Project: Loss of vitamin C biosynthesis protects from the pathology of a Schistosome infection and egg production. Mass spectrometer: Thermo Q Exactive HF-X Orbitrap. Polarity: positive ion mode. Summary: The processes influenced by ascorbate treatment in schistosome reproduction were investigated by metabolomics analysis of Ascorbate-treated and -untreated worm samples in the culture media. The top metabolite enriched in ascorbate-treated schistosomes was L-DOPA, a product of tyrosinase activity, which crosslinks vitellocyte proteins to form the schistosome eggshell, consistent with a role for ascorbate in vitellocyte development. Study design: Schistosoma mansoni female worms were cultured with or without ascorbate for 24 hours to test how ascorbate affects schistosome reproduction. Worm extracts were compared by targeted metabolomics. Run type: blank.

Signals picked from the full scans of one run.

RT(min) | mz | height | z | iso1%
5.51 | 206.100 | 2.1e5 | - | -
5.51 | 608.977 | 1.8e5 | - | -
5.51 | 401.039 | 1.7e5 | - | -
5.51 | 446.119 | 1.5e5 | - | -
5.51 | 534.982 | 1.5e5 | - | -
5.51 | 630.969 | 1.4e5 | - | -
5.51 | 173.092 | 8.6e4 | - | -
5.53 | 379.057 | 7.5e5 | - | -
5.53 | 140.002 | 6.3e5 | - | -
5.53 | 216.995 | 4.6e5 | - | -
5.53 | 160.042 | 4.5e5 | - | -
5.53 | 183.061 | 3.9e5 | - | -
5.53 | 443.194 | 3.6e5 | - | -
5.53 | 497.026 | 3.4e5 | - | -
5.53 | 375.098 | 2.9e5 | - | -
5.53 | 201.017 | 2.9e5 | - | -
5.53 | 187.126 | 2.2e5 | - | -
5.53 | 410.995 | 1.3e5 | - | -
5.55 | 166.051 | 3.7e5 | - | -
5.55 | 395.030 | 3.3e5 | - | -
5.55 | 417.012 | 3.0e5 | - | -
5.55 | 379.044 | 2.4e5 | - | -
5.55 | 189.073 | 2.2e5 | - | -
5.55 | 419.314 | 1.8e5 | - | -
5.55 | 138.055 | 1.5e5 | - | -
5.57 | 283.069 | 1.4e6 | - | -
5.57 | 370.199 | 9.1e5 | - | -
5.57 | 318.079 | 5.6e5 | - | -
5.57 | 315.017 | 3.9e5 | - | -
5.57 | 663.451 | 3.3e5 | - | -
5.57 | 166.054 | 3.3e5 | - | -
5.57 | 395.021 | 2.8e5 | - | -
5.57 | 77.874 | 1.8e5 | - | -
5.57 | 113.070 | 1.7e5 | - | -
5.59 | 533.123 | 1.1e6 | - | -
5.59 | 543.112 | 1.0e6 | - | -
5.59 | 617.155 | 8.1e5 | - | -
5.59 | 388.156 | 7.3e5 | - | -
5.59 | 152.037 | 2.5e5 | - | -
5.61 | 855.255 | 3.0e5 | - | -
5.61 | 298.155 | 2.8e5 | - | -
5.61 | 109.076 | 1.9e5 | - | -
5.63 | 225.387 | 8.5e5 | - | -
5.63 | 633.128 | 5.4e5 | - | -
5.63 | 537.141 | 5.1e5 | - | -
5.63 | 535.118 | 4.7e5 | - | -
5.63 | 74.097 | 2.9e5 | - | -
5.65 | 759.266 | 1.4e6 | 1 | 20
5.65 | 521.167 | 9.6e5 | - | -
5.65 | 775.238 | 6.1e5 | - | -
5.65 | 302.101 | 3.3e5 | - | -
5.65 | 313.142 | 2.4e5 | - | -
5.65 | 77.862 | 1.9e5 | - | -
5.66 | 239.074 | 8.4e5 | - | -
5.66 | 97.076 | 6.1e5 | - | -
5.66 | 284.163 | 2.8e5 | - | -
5.68 | 240.083 | 7.6e5 | - | -
5.68 | 238.135 | 7.4e5 | - | -
5.68 | 953.400 | 5.2e5 | - | -
5.68 | 300.469 | 4.6e5 | - | -
5.68 | 247.092 | 4.4e5 | - | -
5.68 | 99.092 | 3.2e5 | - | -
5.68 | 199.107 | 3.0e5 | - | -
5.70 | 221.095 | 9.4e5 | - | -
5.70 | 503.200 | 7.3e5 | - | -
5.70 | 237.090 | 6.2e5 | - | -
5.70 | 734.275 | 5.4e5 | - | -
5.70 | 119.299 | 3.1e5 | - | -
5.70 | 162.075 | 2.6e5 | - | -
5.70 | 279.067 | 2.5e5 | - | -
5.72 | 225.384 | 8.2e5 | - | -
5.72 | 265.102 | 5.2e5 | - | -
5.72 | 186.123 | 5.0e5 | - | -
5.72 | 236.084 | 4.9e5 | - | -
5.72 | 242.186 | 4.7e5 | - | -
5.72 | 77.817 | 2.8e5 | - | -
5.74 | 239.093 | 1.5e6 | - | -
5.74 | 239.122 | 1.0e6 | - | -
5.74 | 239.136 | 9.8e5 | - | -
5.74 | 356.184 | 8.4e5 | - | -
5.74 | 72.081 | 7.2e5 | - | -
5.74 | 206.100 | 4.1e5 | - | -
5.74 | 446.119 | 3.4e5 | - | -
5.74 | 118.063 | 2.9e5 | - | -
5.76 | 139.050 | 1.1e6 | - | -
5.76 | 131.117 | 1.1e6 | - | -
5.76 | 710.273 | 9.3e5 | - | -
5.76 | 244.128 | 9.0e5 | - | -
5.76 | 468.211 | 5.3e5 | - | -
5.76 | 130.049 | 3.8e5 | - | -
5.78 | 360.179 | 1.0e6 | - | -
5.78 | 116.070 | 9.5e5 | - | -
5.78 | 472.174 | 8.4e5 | - | -
5.78 | 213.123 | 7.2e5 | - | -
5.78 | 230.113 | 5.1e5 | - | -
5.78 | 213.159 | 3.5e5 | - | -
5.78 | 81.045 | 2.4e5 | - | -
5.80 | 239.039 | 8.7e5 | - | -
5.80 | 443.195 | 4.7e5 | - | -
5.80 | 162.112 | 4.6e5 | - | -
5.82 | 194.084 | 5.0e5 | - | -
5.82 | 270.147 | 4.5e5 | - | -
5.82 | 84.044 | 2.9e5 | - | -
5.82 | 246.206 | 2.9e5 | - | -
5.82 | 637.303 | 2.9e5 | - | -
5.82 | 113.034 | 2.8e5 | - | -
5.82 | 284.163 | 2.5e5 | - | -
5.82 | 164.091 | 2.4e5 | - | -
5.82 | 128.070 | 2.3e5 | - | -
5.82 | 333.168 | 2.2e5 | - | -
5.82 | 193.002 | 1.8e5 | - | -
5.82 | 125.107 | 1.8e5 | - | -
5.82 | 247.128 | 1.7e5 | - | -
5.82 | 109.101 | 9.2e4 | - | -
5.82 | 163.071 | 8.9e4 | - | -
5.84 | 112.050 | 1.3e6 | - | -
5.84 | 663.451 | 4.8e5 | 1 | 34
5.84 | 244.092 | 4.4e5 | - | -
5.84 | 230.139 | 4.2e5 | - | -
5.84 | 168.068 | 3.2e5 | - | -
5.84 | 243.052 | 2.9e5 | - | -
5.84 | 170.092 | 2.3e5 | - | -
5.84 | 104.053 | 2.3e5 | - | -
5.84 | 148.096 | 2.1e5 | - | -
5.84 | 383.217 | 2.0e5 | - | -
5.84 | 207.017 | 2.0e5 | - | -
5.84 | 120.081 | 1.9e5 | - | -
5.84 | 310.200 | 1.9e5 | - | -
5.84 | 193.133 | 1.7e5 | - | -
5.84 | 131.081 | 1.5e5 | - | -
5.84 | 616.175 | 1.4e5 | - | -
5.84 | 717.058 | 1.3e5 | - | -
5.84 | 194.153 | 1.3e5 | - | -
5.84 | 654.330 | 9.3e4 | - | -
5.85 | 152.056 | 4.2e5 | - | -
5.85 | 114.893 | 2.1e5 | - | -
5.85 | 243.108 | 2.0e5 | - | -
5.85 | 226.179 | 2.0e5 | - | -
5.85 | 314.195 | 1.8e5 | - | -
5.85 | 151.061 | 1.6e5 | - | -
5.85 | 159.091 | 1.4e5 | - | -
5.85 | 134.081 | 8.0e4 | - | -
5.85 | 187.107 | 5.7e4 | - | -
5.87 | 212.089 | 6.4e5 | - | -
5.87 | 80.948 | 4.7e5 | - | -
5.87 | 212.037 | 4.3e5 | - | -
5.87 | 713.064 | 3.8e5 | - | -
5.87 | 118.065 | 2.1e5 | - | -
5.87 | 102.055 | 2.1e5 | - | -
5.87 | 82.945 | 2.1e5 | - | -
5.87 | 715.061 | 2.0e5 | - | -
5.87 | 212.076 | 2.0e5 | - | -
5.87 | 187.126 | 1.9e5 | - | -
5.87 | 212.085 | 1.8e5 | - | -
5.87 | 146.059 | 1.6e5 | - | -
5.87 | 144.080 | 1.2e5 | - | -
5.87 | 709.070 | 1.2e5 | - | -
5.87 | 313.983 | 8.3e4 | - | -
5.89 | 118.083 | 2.7e5 | - | -
5.89 | 84.064 | 2.2e5 | - | -
5.89 | 213.094 | 2.2e5 | - | -
5.89 | 711.068 | 1.9e5 | - | -
5.89 | 166.053 | 1.8e5 | - | -
5.89 | 228.195 | 1.7e5 | - | -
5.89 | 248.058 | 1.5e5 | - | -
5.89 | 292.035 | 1.5e5 | - | -
5.89 | 208.169 | 1.4e5 | - | -
5.89 | 308.009 | 1.1e5 | - | -
5.89 | 202.082 | 1.1e5 | - | -
5.89 | 226.082 | 9.8e4 | - | -
5.89 | 313.175 | 9.1e4 | - | -
5.89 | 74.061 | 6.8e4 | - | -
5.89 | 194.997 | 6.7e4 | - | -
5.89 | 140.106 | 5.9e4 | - | -
5.91 | 146.117 | 1.1e6 | - | -
5.91 | 96.922 | 5.6e5 | - | -
5.91 | 112.895 | 3.7e5 | - | -
5.91 | 159.112 | 1.4e5 | - | -
5.91 | 98.919 | 1.4e5 | - | -
5.91 | 110.060 | 1.2e5 | - | -
5.91 | 114.055 | 9.6e4 | - | -
5.91 | 121.064 | 7.1e4 | - | -
5.93 | 171.149 | 1.5e6 | - | -
5.93 | 212.090 | 3.5e5 | - | -
5.93 | 494.564 | 1.8e5 | - | -
5.93 | 116.053 | 8.2e4 | - | -
5.93 | 156.101 | 5.9e4 | - | -
5.93 | 94.065 | 5.6e4 | - | -
5.95 | 252.143 | 2.8e5 | - | -
5.95 | 162.148 | 2.5e5 | - | -
5.95 | 89.079 | 1.2e5 | - | -
5.95 | 112.075 | 1.1e5 | - | -
5.95 | 88.021 | 1.0e5 | - | -
5.95 | 297.081 | 6.9e4 | - | -
5.95 | 212.911 | 5.9e4 | - | -
5.95 | 98.071 | 5.5e4 | - | -
5.95 | 144.101 | 5.4e4 | - | -
5.97 | 160.096 | 5.5e4 | - | -
5.99 | 125.071 | 6.6e5 | - | -
5.99 | 129.102 | 1.8e5 | - | -
5.99 | 116.060 | 1.3e5 | - | -
6.01 | 116.068 | 6.4e5 | 3 | 19
6.01 | 327.158 | 4.4e5 | - | -
6.01 | 117.067 | 1.8e5 | - | -
6.01 | 115.742 | 1.3e5 | - | -
6.01 | 279.092 | 1.2e5 | - | -
6.01 | 160.042 | 9.7e4 | - | -
6.01 | 560.325 | 4.9e4 | - | -
6.03 | 116.060 | 1.7e5 | - | -
6.03 | 176.128 | 1.3e5 | - | -
6.03 | 176.008 | 6.0e4 | - | -
6.05 | 165.054 | 2.4e5 | - | -
6.06 | 171.149 | 1.5e6 | - | -
6.06 | 116.093 | 7.7e5 | - | -
6.06 | 116.068 | 7.3e5 | - | -
6.06 | 228.231 | 1.2e5 | - | -
6.06 | 209.012 | 1.0e5 | - | -
6.06 | 95.049 | 8.2e4 | - | -
6.06 | 87.092 | 6.9e4 | - | -
6.06 | 226.143 | 5.8e4 | - | -
6.08 | 353.115 | 1.2e6 | - | -
6.08 | 309.126 | 2.9e5 | - | -
6.08 | 116.063 | 2.7e5 | - | -
6.08 | 118.063 | 2.3e5 | - | -
6.08 | 152.047 | 2.0e5 | - | -
6.08 | 502.372 | 1.6e5 | - | -
6.08 | 198.123 | 1.3e5 | - | -
6.08 | 150.112 | 1.3e5 | - | -
6.08 | 328.161 | 1.1e5 | - | -
6.08 | 212.153 | 9.9e4 | - | -
6.08 | 391.071 | 5.8e4 | - | -
6.10 | 136.075 | 4.3e5 | - | -
6.10 | 150.058 | 3.8e5 | - | -
6.10 | 118.065 | 1.7e5 | - | -
6.10 | 375.098 | 1.2e5 | - | -
6.10 | 147.044 | 1.0e5 | - | -
6.10 | 193.133 | 9.7e4 | - | -
6.12 | 123.044 | 2.2e5 | - | -
6.12 | 72.044 | 7.0e4 | - | -
6.14 | 354.119 | 2.1e5 | - | -
6.14 | 370.294 | 1.2e5 | - | -
6.14 | 344.227 | 6.9e4 | - | -
6.18 | 95.085 | 1.1e5 | - | -
6.18 | 219.018 | 1.1e5 | - | -
6.18 | 137.070 | 1.0e5 | - | -
6.20 | 165.054 | 2.6e5 | - | -
6.20 | 778.515 | 1.8e5 | 1 | 65
6.20 | 231.133 | 1.4e5 | - | -
6.20 | 372.100 | 1.3e5 | - | -
6.20 | 119.049 | 1.2e5 | - | -
6.20 | 112.075 | 8.5e4 | - | -
6.20 | 87.044 | 8.1e4 | - | -
6.20 | 77.874 | 6.9e4 | - | -
6.20 | 308.009 | 6.7e4 | - | -
6.20 | 752.367 | 5.7e4 | - | -
6.20 | 159.076 | 5.6e4 | - | -
6.22 | 202.180 | 6.2e5 | - | -
6.22 | 181.028 | 4.6e5 | - | -
6.22 | 157.097 | 2.8e5 | - | -
6.22 | 80.049 | 2.4e5 | - | -
6.22 | 194.084 | 1.9e5 | - | -
6.22 | 546.398 | 1.8e5 | - | -
6.22 | 236.149 | 1.7e5 | - | -
6.22 | 190.143 | 1.5e5 | - | -
6.22 | 77.817 | 8.8e4 | - | -
6.22 | 773.271 | 8.2e4 | - | -
6.22 | 169.097 | 7.0e4 | - | -
6.22 | 170.096 | 6.8e4 | - | -
6.24 | 114.091 | 8.0e5 | - | -
6.24 | 101.071 | 1.7e5 | - | -
6.24 | 304.299 | 8.3e4 | - | -
6.26 | 157.169 | 2.0e5 | - | -
6.26 | 159.112 | 1.2e5 | - | -
6.26 | 225.196 | 9.5e4 | - | -
6.26 | 322.077 | 8.1e4 | - | -
6.26 | 87.055 | 7.5e4 | - | -
6.26 | 206.066 | 6.2e4 | - | -
6.28 | 116.081 | 2.6e5 | - | -
6.28 | 186.185 | 1.1e5 | - | -
6.28 | 115.045 | 8.2e4 | - | -
6.29 | 116.093 | 8.8e5 | - | -
6.29 | 116.047 | 8.7e5 | - | -
6.29 | 116.078 | 4.8e5 | - | -
6.29 | 225.386 | 2.1e5 | - | -
6.29 | 160.034 | 2.0e5 | - | -
6.29 | 117.067 | 1.5e5 | - | -
6.29 | 146.081 | 1.5e5 | - | -
6.29 | 447.115 | 1.3e5 | - | -
6.31 | 430.088 | 1.2e5 | - | -
6.31 | 98.060 | 1.1e5 | - | -
6.31 | 510.130 | 6.0e4 | - | -
6.33 | 72.081 | 3.4e5 | - | -
6.33 | 402.179 | 2.4e5 | - | -
6.33 | 136.087 | 1.1e5 | - | -
6.33 | 134.114 | 1.0e5 | - | -
6.33 | 357.001 | 8.1e4 | - | -
6.33 | 77.873 | 7.4e4 | - | -
6.33 | 314.146 | 7.0e4 | - | -
6.35 | 116.106 | 9.4e5 | - | -
6.35 | 165.050 | 7.1e5 | - | -
6.35 | 239.174 | 3.7e5 | - | -
6.35 | 134.146 | 1.2e5 | - | -
6.35 | 373.098 | 7.3e4 | - | -
6.35 | 149.071 | 6.3e4 | - | -
6.37 | 194.117 | 1.2e6 | - | -
6.37 | 155.154 | 2.5e5 | - | -
6.37 | 128.107 | 2.3e5 | - | -
6.37 | 372.215 | 1.8e5 | - | -
6.37 | 84.081 | 1.7e5 | - | -
6.37 | 154.159 | 1.6e5 | - | -
6.37 | 158.092 | 1.5e5 | - | -
6.37 | 155.081 | 1.4e5 | - | -
6.37 | 94.065 | 6.1e4 | - | -
6.39 | 185.164 | 1.3e6 | - | -
6.39 | 450.192 | 3.6e5 | - | -
6.39 | 224.127 | 3.0e5 | - | -
6.39 | 239.097 | 2.6e5 | - | -
6.39 | 239.117 | 2.0e5 | - | -
6.39 | 185.128 | 1.7e5 | - | -
6.39 | 168.174 | 1.3e5 | - | -
6.39 | 239.085 | 1.3e5 | - | -
6.39 | 143.081 | 1.2e5 | - | -
6.39 | 182.190 | 1.1e5 | - | -
6.39 | 173.092 | 7.7e4 | - | -
6.41 | 521.167 | 3.5e5 | - | -
6.41 | 192.138 | 1.6e5 | - | -
6.41 | 172.133 | 1.4e5 | - | -
6.41 | 341.027 | 1.3e5 | - | -
6.41 | 167.081 | 9.3e4 | - | -
6.41 | 95.085 | 6.0e4 | - | -
6.43 | 360.179 | 4.5e5 | - | -
6.43 | 737.282 | 3.7e5 | - | -
6.43 | 472.175 | 2.5e5 | - | -
6.43 | 270.147 | 2.4e5 | - | -
6.43 | 559.123 | 2.3e5 | - | -
6.43 | 298.154 | 9.2e4 | - | -
6.45 | 499.185 | 1.3e6 | 1 | 24
6.45 | 102.127 | 8.0e5 | - | -
6.45 | 91.054 | 7.9e5 | - | -
6.45 | 118.126 | 7.0e5 | - | -
6.45 | 302.113 | 4.0e5 | - | -
6.45 | 515.159 | 3.2e5 | - | -
6.45 | 252.049 | 1.4e5 | - | -
6.45 | 150.112 | 1.2e5 | - | -
6.45 | 710.272 | 1.1e5 | - | -
6.45 | 156.101 | 8.1e4 | - | -
6.45 | 77.805 | 7.7e4 | - | -
6.45 | 153.064 | 5.9e4 | - | -
6.47 | 283.069 | 1.2e6 | 1 | 12
6.47 | 299.043 | 1.2e6 | 1 | 14
6.47 | 239.100 | 4.2e5 | 1 | 28
6.47 | 543.148 | 2.4e5 | - | -
6.47 | 315.016 | 1.9e5 | - | -
6.47 | 537.141 | 1.8e5 | - | -
6.47 | 300.470 | 1.5e5 | - | -
6.47 | 239.127 | 1.3e5 | - | -
6.47 | 235.080 | 1.2e5 | - | -
6.47 | 117.102 | 1.2e5 | - | -
6.47 | 77.862 | 1.0e5 | - | -
6.47 | 405.198 | 9.0e4 | - | -
6.47 | 144.101 | 8.0e4 | - | -
6.47 | 324.095 | 7.1e4 | - | -
6.49 | 90.091 | 7.9e5 | - | -
6.49 | 162.129 | 6.5e5 | - | -
6.49 | 123.116 | 5.3e5 | - | -
6.49 | 356.220 | 3.4e5 | - | -
6.49 | 161.133 | 2.1e5 | - | -
6.49 | 318.078 | 2.0e5 | - | -
6.49 | 81.070 | 1.3e5 | - | -
6.49 | 494.157 | 1.2e5 | - | -
6.49 | 174.148 | 1.1e5 | - | -
6.49 | 127.086 | 1.0e5 | - | -
6.49 | 322.076 | 7.3e4 | - | -
6.49 | 99.091 | 6.4e4 | - | -
6.50 | 115.123 | 8.9e5 | - | -
6.50 | 170.153 | 6.4e5 | - | -
6.50 | 302.101 | 1.5e5 | - | -
6.50 | 241.112 | 1.5e5 | - | -
6.50 | 109.101 | 1.0e5 | - | -
6.50 | 157.133 | 8.1e4 | - | -
6.50 | 77.817 | 6.9e4 | - | -
6.50 | 297.168 | 6.0e4 | - | -
6.50 | 188.092 | 5.3e4 | - | -
6.52 | 113.107 | 8.9e5 | - | -
6.52 | 196.003 | 8.4e4 | - | -
6.54 | 101.107 | 4.7e5 | - | -
6.54 | 111.091 | 3.9e5 | - | -
6.56 | 201.196 | 1.1e6 | 1 | 11
6.56 | 252.170 | 1.3e5 | - | -
6.56 | 118.089 | 1.3e5 | - | -
6.56 | 156.042 | 8.5e4 | - | -
6.56 | 332.331 | 5.8e4 | - | -
6.58 | 178.133 | 1.1e6 | - | -
6.58 | 124.025 | 1.1e5 | - | -
6.58 | 181.033 | 8.8e4 | - | -
6.60 | 140.002 | 9.2e5 | 1 | 3
6.60 | 97.076 | 7.6e5 | - | -
6.60 | 128.953 | 6.0e5 | - | -
6.60 | 160.901 | 2.8e5 | - | -
6.60 | 158.012 | 8.6e4 | - | -
